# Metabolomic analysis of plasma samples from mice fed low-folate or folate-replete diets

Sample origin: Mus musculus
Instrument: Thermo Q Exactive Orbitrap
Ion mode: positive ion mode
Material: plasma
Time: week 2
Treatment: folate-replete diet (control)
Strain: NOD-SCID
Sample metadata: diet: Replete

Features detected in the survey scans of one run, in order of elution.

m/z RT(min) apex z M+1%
447.347 2.85 1.2e5 - -
122.060 2.87 1.2e5 - -
211.108 2.87 1.2e5 - -
184.097 2.87 8.7e4 - -
257.149 2.89 3.6e5 - -
90.066 2.89 2.9e5 - -
258.170 2.89 1.2e5 - -
92.601 2.89 1.2e5 - -
183.102 2.89 1.0e5 - -
208.155 2.91 3.6e5 - -
206.175 2.91 3.5e5 - -
203.178 2.91 2.8e5 - -
155.082 2.91 1.9e5 - -
139.087 2.91 1.6e5 - -
92.638 2.91 1.5e5 - -
89.729 2.91 1.5e5 - -
831.570 2.91 1.3e5 - -
401.247 2.91 1.0e5 - -
812.672 2.91 8.8e4 - -
204.187 2.93 4.3e5 - -
111.092 2.93 3.5e5 - -
816.082 2.93 2.5e5 - -
87.286 2.93 1.4e5 - -
155.093 2.93 1.3e5 - -
175.090 2.93 1.2e5 - -
89.071 2.93 1.2e5 - -
225.069 2.93 9.7e4 - -
217.107 2.97 7.7e5 1 13
235.119 2.97 7.4e5 - -
105.034 2.97 2.3e5 - -
264.123 2.97 1.9e5 - -
836.544 2.97 1.8e5 - -
87.063 2.97 1.7e5 - -
636.555 2.97 1.1e5 - -
394.189 2.97 1.0e5 - -
144.066 2.99 5.5e5 - -
402.212 2.99 4.1e5 1 27
251.103 2.99 3.4e5 - -
173.081 2.99 3.3e5 - -
118.065 2.99 3.2e5 - -
167.107 2.99 3.1e5 - -
314.181 2.99 2.8e5 - -
297.154 2.99 1.9e5 - -
181.061 2.99 1.6e5 - -
212.013 2.99 1.6e5 - -
815.748 2.99 1.5e5 - -
81.045 2.99 1.3e5 - -
144.102 2.99 1.3e5 - -
304.165 2.99 1.3e5 - -
830.085 2.99 1.2e5 - -
226.107 2.99 1.2e5 - -
151.087 2.99 9.8e4 - -
115.075 2.99 9.6e4 - -
170.081 2.99 9.4e4 - -
148.087 2.99 9.3e4 - -
128.953 2.99 7.7e4 - -
95.060 3.01 1.0e6 - -
836.076 3.01 8.3e5 - -
127.050 3.01 4.8e5 - -
192.069 3.01 4.7e5 - -
212.085 3.01 4.5e5 - -
840.733 3.01 3.4e5 - -
124.052 3.01 2.7e5 - -
180.066 3.01 2.6e5 - -
804.737 3.01 1.8e5 - -
83.049 3.01 1.7e5 - -
149.096 3.01 1.6e5 - -
804.068 3.01 1.6e5 - -
92.676 3.01 1.6e5 - -
157.097 3.01 1.5e5 - -
744.589 3.01 1.4e5 - -
237.123 3.01 1.3e5 - -
380.173 3.01 1.2e5 - -
856.581 3.01 1.2e5 - -
283.165 3.01 1.1e5 - -
824.556 3.01 9.0e4 - -
212.079 3.01 8.9e4 - -
213.160 3.01 8.0e4 - -
177.066 3.03 2.8e5 - -
621.814 3.03 2.7e5 - -
92.083 3.03 2.3e5 - -
92.639 3.03 2.2e5 - -
225.110 3.03 1.9e5 - -
92.602 3.03 1.7e5 - -
270.155 3.03 1.6e5 - -
80.049 3.03 1.6e5 - -
208.108 3.03 1.3e5 - -
114.066 3.03 1.1e5 - -
126.103 3.05 8.8e5 - -
103.087 3.05 6.3e5 - -
87.092 3.05 3.4e5 - -
157.170 3.05 3.2e5 - -
123.092 3.05 2.7e5 - -
97.076 3.05 2.5e5 - -
138.103 3.05 1.8e5 - -
204.069 3.05 1.7e5 - -
139.098 3.05 1.6e5 - -
167.093 3.05 1.4e5 - -
138.055 3.05 1.4e5 - -
190.098 3.05 1.4e5 - -
115.087 3.05 1.4e5 - -
366.210 3.05 1.1e5 - -
174.058 3.05 9.7e4 - -
92.120 3.05 9.6e4 - -
275.106 3.05 9.1e4 - -
830.412 3.07 1.4e5 - -
193.159 3.07 1.0e5 - -
165.077 3.07 9.6e4 - -
842.735 3.09 3.2e5 - -
212.178 3.09 1.7e5 - -
758.639 3.09 1.5e5 - -
92.713 3.09 9.3e4 - -
206.140 3.09 7.9e4 - -
190.050 3.11 1.0e6 1 10
86.060 3.11 6.7e5 - -
645.843 3.11 2.4e5 - -
112.076 3.11 1.9e5 - -
220.108 3.11 1.4e5 - -
185.117 3.11 1.2e5 - -
816.642 3.11 1.2e5 - -
848.059 3.11 1.1e5 - -
154.044 3.11 9.8e4 - -
92.822 3.11 9.3e4 - -
731.606 3.11 8.5e4 - -
212.085 3.13 4.2e5 - -
212.105 3.13 3.1e5 - -
153.091 3.13 2.7e5 - -
90.066 3.13 2.6e5 - -
239.175 3.13 2.5e5 - -
92.676 3.13 1.4e5 - -
269.090 3.13 9.6e4 - -
140.071 3.13 9.5e4 - -
187.097 3.13 8.1e4 - -
150.058 3.15 4.5e5 - -
188.071 3.15 4.5e5 - -
130.065 3.15 3.4e5 - -
159.092 3.15 2.7e5 - -
836.745 3.15 2.2e5 - -
200.083 3.15 1.7e5 - -
179.104 3.15 1.6e5 - -
369.175 3.15 1.4e5 - -
393.288 3.15 1.2e5 - -
211.169 3.15 1.0e5 - -
838.557 3.15 1.0e5 - -
135.055 3.15 1.0e5 - -
166.086 3.15 9.9e4 - -
420.332 3.15 7.9e4 - -
371.315 3.15 7.9e4 - -
229.097 3.17 3.2e5 - -
842.401 3.17 3.0e5 - -
840.399 3.17 2.5e5 1 75
87.175 3.17 2.3e5 - -
228.232 3.17 2.2e5 - -
122.060 3.17 2.0e5 - -
140.034 3.17 1.5e5 - -
193.143 3.17 1.2e5 - -
447.347 3.17 1.2e5 - -
175.098 3.17 8.9e4 - -
798.597 3.17 8.8e4 - -
201.102 3.19 5.9e5 - -
621.564 3.19 3.5e5 - -
205.097 3.19 2.9e5 - -
125.096 3.19 2.3e5 - -
89.729 3.19 1.1e5 - -
766.572 3.19 1.1e5 - -
280.154 3.19 1.0e5 - -
271.166 3.19 9.9e4 - -
269.150 3.19 9.6e4 - -
183.102 3.19 9.1e4 - -
251.000 3.19 8.3e4 - -
192.087 3.21 4.3e5 - -
634.340 3.21 1.6e5 - -
153.055 3.21 1.4e5 - -
92.732 3.21 9.9e4 - -
176.118 3.21 9.5e4 - -
256.264 3.21 9.2e4 - -
764.520 3.21 9.2e4 - -
124.112 3.23 4.3e5 - -
804.737 3.23 1.1e5 - -
135.081 3.25 1.5e5 - -
864.575 3.25 1.4e5 - -
126.055 3.25 1.2e5 - -
198.112 3.25 1.2e5 - -
250.093 3.25 1.1e5 - -
798.736 3.25 9.2e4 - -
119.086 3.25 7.5e4 - -
270.315 3.27 8.4e5 - -
104.071 3.27 5.7e5 - -
154.086 3.27 5.7e5 - -
452.737 3.27 1.9e5 - -
190.086 3.27 1.2e5 - -
622.065 3.27 1.1e5 - -
141.066 3.27 7.8e4 - -
142.123 3.29 7.7e5 1 10
210.110 3.29 1.8e5 - -
242.223 3.29 1.5e5 - -
186.113 3.29 8.2e4 - -
128.071 3.31 5.4e5 - -
188.128 3.31 5.3e5 - -
253.128 3.31 3.7e5 - -
391.157 3.31 2.0e5 - -
731.605 3.31 9.7e4 - -
745.557 3.31 9.3e4 - -
815.696 3.31 9.0e4 - -
203.139 3.31 8.4e4 - -
151.098 3.33 4.3e5 - -
103.087 3.33 4.0e5 - -
223.118 3.33 1.8e5 - -
152.107 3.33 1.5e5 - -
184.170 3.33 9.2e4 - -
208.191 3.33 8.6e4 - -
331.002 3.33 8.3e4 - -
228.123 3.33 7.7e4 - -
140.082 3.34 3.5e5 - -
136.087 3.34 2.3e5 - -
178.109 3.34 1.5e5 - -
142.098 3.34 1.4e5 - -
90.177 3.34 1.2e5 - -
636.555 3.34 1.0e5 - -
148.087 3.34 1.0e5 - -
92.732 3.34 8.6e4 - -
149.071 3.36 1.7e5 - -
87.063 3.36 1.4e5 - -
92.601 3.36 1.4e5 - -
273.145 3.36 1.1e5 - -
128.954 3.36 1.1e5 - -
282.191 3.36 1.1e5 - -
824.554 3.36 9.1e4 - -
74.068 3.36 8.0e4 - -
170.081 3.36 7.9e4 - -
206.140 3.36 7.5e4 - -
167.082 3.38 3.4e5 - -
244.154 3.38 3.0e5 - -
172.153 3.38 1.2e5 - -
123.067 3.38 1.1e5 - -
139.098 3.38 9.9e4 - -
812.673 3.38 8.0e4 - -
638.571 3.38 7.3e4 - -
111.092 3.40 3.3e5 - -
172.072 3.40 2.6e5 - -
212.014 3.40 1.5e5 - -
109.076 3.40 1.3e5 - -
903.818 3.40 1.1e5 - -
897.772 3.40 9.5e4 - -
804.068 3.40 9.4e4 - -
164.093 3.40 9.2e4 - -
184.097 3.40 8.5e4 - -
113.090 3.40 8.3e4 - -
212.081 3.42 1.8e5 - -
188.092 3.42 1.6e5 - -
405.199 3.42 1.4e5 - -
178.053 3.42 1.1e5 - -
848.060 3.42 9.9e4 - -
200.165 3.42 7.6e4 - -
185.092 3.44 7.9e5 - -
229.119 3.44 1.5e5 - -
190.071 3.44 1.5e5 - -
169.097 3.44 1.1e5 - -
215.103 3.44 8.8e4 - -
445.165 3.44 8.6e4 - -
136.076 3.44 8.6e4 - -
175.148 3.44 8.5e4 - -
214.108 3.44 8.0e4 - -
263.139 3.46 1.7e5 - -
92.083 3.46 1.5e5 - -
92.732 3.46 9.9e4 - -
150.121 3.46 9.1e4 - -
226.108 3.46 8.9e4 - -
251.047 3.46 8.6e4 - -
923.787 3.46 8.1e4 - -
205.108 3.46 7.5e4 - -
271.319 3.48 2.0e5 - -
156.063 3.48 1.8e5 - -
331.150 3.48 1.5e5 - -
92.602 3.48 1.3e5 - -
147.984 3.48 1.2e5 - -
830.744 3.48 1.1e5 - -
830.086 3.48 9.4e4 - -
689.558 3.48 7.9e4 - -
745.557 3.48 7.4e4 - -
181.134 3.50 1.3e5 - -
186.096 3.50 9.8e4 - -
151.087 3.50 8.2e4 - -
230.158 3.50 7.5e4 - -
160.133 3.52 6.4e5 - -
195.077 3.52 5.9e5 1 14
84.508 3.52 4.3e5 - -
127.039 3.52 4.2e5 - -
87.175 3.52 1.9e5 - -
92.639 3.52 1.6e5 - -
90.177 3.52 1.1e5 - -
758.624 3.52 8.8e4 - -
888.569 3.52 8.0e4 - -
87.623 3.52 8.0e4 - -
233.092 3.54 4.0e5 - -
141.004 3.54 3.3e5 - -
112.051 3.54 2.7e5 - -
114.128 3.54 2.7e5 - -
211.144 3.54 2.6e5 - -
856.580 3.54 7.8e4 - -
234.085 3.54 7.7e4 - -
139.075 3.54 7.7e4 - -
412.209 3.54 7.3e4 - -
286.103 3.56 2.8e5 - -
896.768 3.56 1.9e5 - -
209.129 3.56 1.5e5 - -
92.676 3.56 1.2e5 - -
287.160 3.56 1.1e5 - -
401.247 3.56 1.0e5 - -
837.547 3.56 9.7e4 - -
193.159 3.56 9.1e4 - -
336.193 3.56 8.8e4 - -
227.139 3.56 7.9e4 - -
71.049 3.56 7.8e4 - -
92.639 3.58 1.6e5 - -
353.207 3.58 1.2e5 - -
236.073 3.58 1.1e5 - -
90.177 3.58 1.0e5 - -
213.160 3.58 8.6e4 - -
87.623 3.58 8.3e4 - -
269.149 3.58 8.0e4 - -
261.121 3.58 7.9e4 - -
154.061 3.60 6.1e5 - -
263.102 3.60 3.2e5 - -
370.355 3.60 2.4e5 - -
113.035 3.60 1.7e5 - -
109.032 3.60 1.3e5 - -
232.165 3.60 1.3e5 - -
367.159 3.60 1.1e5 - -
804.738 3.60 1.1e5 - -
208.191 3.60 1.0e5 - -
212.078 3.60 8.0e4 - -
232.061 3.60 7.7e4 - -
240.102 3.62 3.5e5 1 26
377.145 3.62 3.4e5 1 26
234.160 3.62 1.8e5 - -
232.142 3.62 1.8e5 - -
922.783 3.62 1.1e5 - -
87.287 3.62 1.0e5 - -
120.081 3.62 9.1e4 - -
281.149 3.64 1.3e5 - -
183.102 3.64 9.4e4 - -
186.113 3.64 8.3e4 - -
797.586 3.64 7.9e4 - -
766.572 3.64 7.6e4 - -
816.081 3.64 7.4e4 - -
113.071 3.66 2.9e5 - -
898.783 3.66 2.5e5 - -
242.284 3.66 1.8e5 - -
920.769 3.66 9.9e4 - -
121.040 3.68 5.7e5 - -
872.768 3.68 3.1e5 - -
876.798 3.68 3.0e5 - -
843.069 3.68 2.6e5 - -
85.028 3.68 1.8e5 - -
423.183 3.68 1.7e5 - -
182.085 3.68 1.4e5 - -
175.098 3.68 1.1e5 - -
691.620 3.68 1.1e5 - -
219.174 3.68 9.1e4 - -
816.640 3.68 8.9e4 - -
157.097 3.68 7.7e4 - -
391.960 3.68 7.7e4 - -
142.086 3.70 3.0e5 - -
245.149 3.70 2.4e5 - -
120.044 3.70 2.3e5 - -
843.404 3.70 1.9e5 - -
84.620 3.70 1.9e5 - -
646.344 3.70 1.8e5 - -
204.123 3.70 1.7e5 - -
205.118 3.70 1.7e5 - -
141.066 3.70 1.1e5 - -
389.083 3.70 1.1e5 - -
924.798 3.70 9.1e4 - -
87.623 3.70 7.3e4 - -
229.155 3.72 5.8e5 1 16
874.783 3.72 4.1e5 - -
841.066 3.72 2.4e5 - -
233.113 3.72 1.8e5 - -
92.676 3.72 1.1e5 - -
168.113 3.72 8.8e4 - -
86.096 3.72 7.7e4 - -
150.103 3.72 7.3e4 - -
103.087 3.74 5.3e5 - -
151.098 3.74 4.4e5 - -
84.508 3.74 4.1e5 - -
128.082 3.74 2.7e5 - -
128.118 3.74 2.0e5 - -
138.103 3.74 1.9e5 - -
212.013 3.74 1.7e5 - -
89.618 3.74 1.6e5 - -
84.056 3.74 1.6e5 - -
142.098 3.74 1.3e5 - -
139.098 3.74 1.2e5 - -
90.177 3.74 9.7e4 - -
87.287 3.74 8.9e4 - -
371.315 3.74 8.3e4 - -
118.123 3.76 4.1e5 - -
150.027 3.76 2.1e5 - -
877.802 3.76 2.0e5 - -
